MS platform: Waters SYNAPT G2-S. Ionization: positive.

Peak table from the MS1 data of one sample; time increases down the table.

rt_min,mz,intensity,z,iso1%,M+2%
5.26,192.942,1.7e2,-,-,-
5.26,172.986,1.4e2,-,-,-
5.26,185.004,1.3e2,-,-,-
5.26,414.271,1.2e2,-,-,-
5.28,260.917,1.2e2,-,-,-
5.28,269.918,1.1e2,-,-,-
5.28,264.872,1.1e2,-,-,-
5.28,205.933,9.9e1,-,-,-
5.28,150.966,8.9e1,-,-,-
5.28,208.882,8.9e1,-,-,-
5.28,216.918,8.3e1,-,-,-
5.30,284.893,1.3e2,-,-,-
5.30,381.118,1.3e2,-,-,-
5.30,200.972,1.3e2,-,-,-
5.30,122.970,1.2e2,-,-,-
5.30,176.971,8.1e1,-,-,-
5.33,248.966,2.7e2,-,-,-
5.33,111.023,1.4e2,-,-,-
5.33,203.016,1.3e2,-,-,-
5.33,174.932,1.1e2,-,-,-
5.33,211.942,1.1e2,-,-,-
5.33,195.935,9.6e1,-,-,-
5.33,252.144,8.8e1,-,-,-
5.33,268.921,8.6e1,-,-,-
5.33,177.953,8.6e1,-,-,-
5.33,133.925,8.3e1,-,-,-
5.33,140.978,8.3e1,-,-,-
5.34,194.953,3.1e2,-,-,-
5.34,111.968,1.4e2,-,-,-
5.34,198.923,1.4e2,-,-,-
5.34,208.956,1.1e2,-,-,-
5.34,258.896,1.1e2,-,-,-
5.34,112.052,1.1e2,-,-,-
5.34,158.977,1.0e2,-,-,-
5.34,169.924,9.1e1,-,-,-
5.34,240.887,8.9e1,-,-,-
5.34,150.970,8.1e1,-,-,-
5.36,302.078,3.7e2,-,-,-
5.36,142.984,2.3e2,-,-,-
5.36,246.902,2.2e2,-,-,-
